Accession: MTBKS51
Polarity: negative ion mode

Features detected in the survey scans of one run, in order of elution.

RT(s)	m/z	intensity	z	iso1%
1000	714.182	1.5e1	-	-
1000	437.332	1.4e1	-	-
1000	695.541	1.3e1	-	-
1001	234.817	4.0e1	-	-
1001	325.186	3.8e1	-	-
1001	125.931	1.4e1	-	-
1001	117.925	4.6e1	-	-
1002	681.513	2.4e1	-	-
1002	182.985	1.6e1	-	-
1002	927.243	1.2e1	-	-
1002	583.380	1.1e1	-	-
1002	218.825	4.1e1	-	-
1002	465.335	3.4e1	-	-
1002	201.856	3.1e1	-	-
1002	160.839	1.3e1	-	-
1002	185.861	8.1e0	-	-
1003	902.651	1.7e1	-	-
1003	216.851	1.1e1	-	-
1003	529.289	1.1e1	-	-
1003	197.857	1.0e1	-	-
1003	710.552	6.8e0	-	-
1004	132.865	1.2e1	-	-
1004	625.431	1.0e1	-	-
1004	471.326	7.1e0	-	-
1004	136.992	9.1e0	-	-
1004	689.486	6.4e0	-	-
1004	931.631	5.1e0	-	-
1005	423.324	3.9e1	-	-
1005	683.500	3.9e1	-	-
1005	509.318	2.9e1	-	-
1005	806.605	1.3e1	-	-
1005	751.606	1.1e1	-	-
1005	144.925	3.6e1	-	-
1005	653.473	1.1e1	-	-
1006	695.540	1.8e1	-	-
1006	701.500	8.1e0	-	-
1006	326.185	8.1e0	-	-
1006	145.918	7.2e0	-	-
1006	713.194	2.7e1	-	-
1007	495.319	3.0e1	-	-
1007	234.814	3.8e1	-	-
1007	481.336	2.9e1	-	-
1007	132.907	1.6e1	-	-
1007	555.450	6.1e0	-	-
1008	277.147	1.7e1	-	-
1008	150.890	1.1e1	-	-
1008	493.331	8.1e0	-	-
1008	671.501	3.0e1	-	-
1008	667.507	2.0e1	-	-
1009	263.161	3.6e1	-	-
1009	572.421	2.6e1	-	-
1009	265.148	1.3e1	-	-
1009	683.507	3.8e1	-	-
1009	698.511	2.9e1	-	-
1009	114.934	1.1e1	-	-
1009	239.065	1.0e1	-	-
1010	118.901	1.5e1	-	-
1010	220.828	1.4e1	-	-
1010	789.216	1.3e1	-	-
1010	283.263	1.3e1	-	-
1010	137.894	1.3e1	-	-
1011	201.853	3.1e1	-	-
1011	236.816	1.6e1	-	-
1011	700.490	1.0e1	-	-
1011	712.500	7.1e0	-	-
1011	697.509	4.2e1	-	-
1011	523.345	1.6e1	-	-
1012	101.932	4.6e1	-	-
1012	339.201	2.3e1	-	-
1012	235.825	1.5e1	-	-
1012	779.607	1.3e1	-	-
1012	160.843	1.0e1	-	-
1012	614.414	1.0e1	-	-
1012	185.862	6.3e0	-	-
1012	102.932	1.5e1	-	-
1012	180.836	7.1e0	-	-
1012	599.380	6.1e0	-	-
1012	565.448	6.1e0	-	-
1013	639.472	2.2e1	-	-
1013	692.531	1.6e1	-	-
1013	118.933	1.5e1	-	-
1013	234.822	3.9e1	-	-
1013	915.646	1.6e1	-	-
1013	294.186	7.1e0	-	-
1014	806.613	1.5e1	-	-
1014	457.334	9.8e0	-	-
1015	670.508	2.2e1	-	-
1015	121.027	5.1e0	-	-
1015	713.179	3.2e1	-	-
1015	120.893	8.2e0	-	-
1015	137.895	8.1e0	-	-
1015	1003.229	7.5e0	-	-
1016	325.184	3.5e1	-	-
1016	577.436	3.0e1	-	-
1016	713.499	2.4e1	-	-
1017	263.166	3.3e1	-	-
1017	201.857	3.0e1	-	-
1017	927.211	7.9e0	-	-
1017	577.453	2.5e1	-	-
1017	184.862	1.5e1	-	-
1017	326.190	1.2e1	-	-
1017	123.899	6.1e0	-	-
1018	925.234	3.1e1	-	-
1018	714.194	1.7e1	-	-
1018	198.860	1.4e1	-	-
1018	638.158	9.6e0	-	-
1018	725.517	1.3e1	-	-
1018	573.422	9.1e0	-	-
1018	493.365	9.1e0	-	-
1019	721.436	1.5e1	-	-
1019	114.933	1.4e1	-	-
1019	637.151	1.2e1	-	-
1019	125.935	8.2e0	-	-
1019	683.505	3.7e1	-	-
1019	263.162	3.1e1	-	-
1019	669.495	2.5e1	-	-
1019	692.542	2.0e1	-	-
1020	202.859	1.1e1	-	-
1020	735.497	9.7e0	-	-
1020	710.527	8.1e0	-	-
1020	723.565	1.3e1	-	-
1020	137.888	1.2e1	-	-
1020	1002.239	1.1e1	-	-
1020	902.661	9.8e0	-	-
1021	789.205	1.3e1	-	-
1021	219.826	1.1e1	-	-
1021	120.997	6.1e0	-	-
1021	655.408	1.9e1	-	-
1021	425.102	1.9e1	-	-
1021	123.905	1.2e1	-	-
1022	132.869	2.9e1	-	-
1022	197.804	2.1e1	-	-
1022	573.186	9.5e0	-	-
1022	924.603	6.1e0	-	-
1022	118.899	2.7e1	-	-
1022	667.499	2.1e1	-	-
1022	693.507	1.6e1	-	-
1022	249.157	1.0e1	-	-
1023	102.933	1.9e1	-	-
1023	497.349	1.9e1	-	-
1023	195.806	1.8e1	-	-
1023	162.839	1.7e1	-	-
1023	176.841	1.3e1	-	-
1023	118.902	3.8e1	-	-
1023	569.456	2.0e1	-	-
1023	981.610	1.0e1	-	-
1023	568.975	8.1e0	-	-
1024	695.552	2.5e1	-	-
1024	293.173	4.3e1	-	-
1024	925.230	3.4e1	-	-
1024	701.499	2.0e1	-	-
1024	139.946	6.1e0	-	-
1025	627.472	1.8e1	-	-
1025	125.931	1.4e1	-	-
1025	1119.863	1.3e1	1	80
1025	349.220	1.2e1	-	-
1025	132.990	6.1e0	-	-
1025	568.438	2.2e1	-	-
1025	222.841	2.2e1	-	-
1025	326.196	1.0e1	-	-
1026	438.341	2.0e1	-	-
1026	221.832	6.1e0	-	-
1027	132.903	2.2e1	-	-
1027	233.162	8.1e0	-	-
1027	684.502	1.9e1	-	-
1027	763.542	1.4e1	-	-
1028	137.893	2.0e1	-	-
1028	789.548	1.0e1	-	-
1028	113.924	4.5e1	-	-
1028	325.178	3.4e1	-	-
1028	671.497	1.9e1	-	-
1028	132.867	1.0e1	-	-
1028	565.433	7.1e0	-	-
1029	139.942	7.6e0	-	-
1029	571.375	2.7e1	-	-
1029	926.227	2.3e1	-	-
1029	915.662	1.6e1	-	-
1029	714.155	1.3e1	-	-
1029	137.016	4.1e0	-	-
1030	263.161	4.7e1	-	-
1030	567.307	9.6e0	-	-
1030	220.827	1.9e1	-	-
1030	145.924	1.4e1	-	-
1030	901.657	1.3e1	-	-
1030	789.533	7.1e0	-	-
1031	339.198	2.2e1	-	-
1031	150.891	2.2e1	-	-
1031	807.640	1.0e1	-	-
1031	132.990	8.1e0	-	-
1031	459.324	8.1e0	-	-
1031	724.604	6.1e0	-	-
1032	407.271	2.8e1	-	-
1032	541.426	1.4e1	-	-
1032	152.890	7.1e0	-	-
1032	683.495	3.6e1	-	-
1032	445.305	5.6e0	-	-
1033	467.333	3.7e1	-	-
1033	685.503	2.2e1	-	-
1033	806.641	1.2e1	-	-
1033	353.221	1.0e1	-	-
